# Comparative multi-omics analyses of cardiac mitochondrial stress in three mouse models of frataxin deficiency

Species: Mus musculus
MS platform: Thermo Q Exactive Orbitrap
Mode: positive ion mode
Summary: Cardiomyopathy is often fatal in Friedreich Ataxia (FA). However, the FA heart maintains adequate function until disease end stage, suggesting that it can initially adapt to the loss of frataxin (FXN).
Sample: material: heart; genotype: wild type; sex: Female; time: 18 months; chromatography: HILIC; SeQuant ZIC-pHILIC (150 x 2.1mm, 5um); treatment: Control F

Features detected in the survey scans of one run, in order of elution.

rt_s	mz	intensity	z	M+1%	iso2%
298	342.212	1.2e5	-	-	-
298	174.185	5.9e4	-	-	-
298	155.070	5.9e4	-	-	-
298	337.041	5.3e4	-	-	-
298	305.215	3.9e4	-	-	-
298	178.035	3.2e4	-	-	-
299	174.128	3.0e5	1	12	-
299	266.153	2.6e5	1	17	-
299	314.181	2.3e5	1	15	-
299	246.056	1.9e5	-	-	-
299	298.155	9.0e4	-	-	-
299	319.136	8.3e4	-	-	-
299	622.286	7.1e4	1	31	-
299	288.180	4.3e4	-	-	-
299	140.070	3.7e4	-	-	-
301	252.064	4.0e5	1	10	-
301	437.175	3.7e5	1	20	9
301	245.113	1.6e5	-	-	-
301	209.099	1.6e5	-	-	-
301	150.128	1.3e5	-	-	-
301	364.077	5.9e4	-	-	-
301	212.139	4.2e4	-	-	-
301	419.187	3.5e4	-	-	-
301	197.092	3.4e4	-	-	-
302	167.048	3.2e5	-	-	-
302	644.268	1.2e5	1	26	-
302	83.085	7.2e4	-	-	-
302	297.154	7.1e4	-	-	-
302	163.087	3.6e4	-	-	-
302	851.360	3.6e4	-	-	-
302	522.152	3.5e4	-	-	-
302	240.065	3.3e4	-	-	-
303	208.110	2.3e5	-	-	-
303	347.095	8.8e4	-	-	-
303	459.157	8.5e4	-	-	-
303	315.059	7.4e4	-	-	-
303	85.028	6.3e4	-	-	-
303	262.083	3.9e4	-	-	-
303	208.081	3.5e4	-	-	-
303	369.076	3.1e4	-	-	-
304	187.108	1.1e5	-	-	-
304	329.174	4.6e4	-	-	-
304	666.249	3.9e4	-	-	-
306	293.090	1.7e5	-	-	-
306	249.127	7.2e4	-	-	-
306	328.100	6.2e4	-	-	-
306	128.018	5.8e4	-	-	-
306	220.137	5.0e4	-	-	-
306	288.040	4.8e4	-	-	-
306	240.232	3.8e4	-	-	-
306	201.123	3.3e4	-	-	-
306	310.022	3.3e4	-	-	-
307	172.094	1.6e5	-	-	-
307	132.077	1.0e5	-	-	-
307	269.080	7.9e4	-	-	-
307	166.107	6.2e4	-	-	-
307	162.112	5.1e4	-	-	-
307	198.168	4.1e4	-	-	-
307	239.106	3.7e4	-	-	-
307	232.132	3.7e4	-	-	-
307	262.981	3.5e4	-	-	-
307	133.105	3.2e4	-	-	-
308	123.092	9.6e4	-	-	-
308	85.028	9.2e4	-	-	-
308	147.076	7.0e4	-	-	-
308	127.123	3.2e4	-	-	-
309	234.159	4.1e5	-	-	-
309	232.170	2.1e5	1	20	-
309	238.180	1.2e5	-	-	-
309	71.049	3.8e4	-	-	-
311	233.152	2.3e5	-	-	-
311	232.135	8.7e4	-	-	-
311	255.139	6.2e4	-	-	-
311	140.070	4.1e4	-	-	-
311	196.004	3.3e4	-	-	-
312	192.087	7.4e4	-	-	-
312	232.180	4.4e4	-	-	-
312	170.118	4.0e4	-	-	-
312	200.997	3.9e4	-	-	-
313	232.164	3.3e5	-	-	-
313	208.118	1.1e5	-	-	-
313	232.173	6.3e4	-	-	-
313	835.237	3.5e4	-	-	-
314	83.063	4.6e4	-	-	-
314	146.060	3.3e4	-	-	-
314	189.066	3.2e4	-	-	-
316	85.028	1.2e5	-	-	-
316	148.993	1.1e5	-	-	-
316	235.162	7.8e4	-	-	-
316	84.057	7.7e4	-	-	-
316	136.056	6.0e4	-	-	-
316	140.071	4.7e4	-	-	-
316	101.060	3.7e4	-	-	-
316	230.175	3.6e4	-	-	-
316	152.057	3.5e4	-	-	-
316	178.050	3.5e4	-	-	-
317	107.967	1.6e5	-	-	-
317	122.547	9.6e4	-	-	-
317	399.986	8.2e4	-	-	-
317	173.071	4.2e4	-	-	-
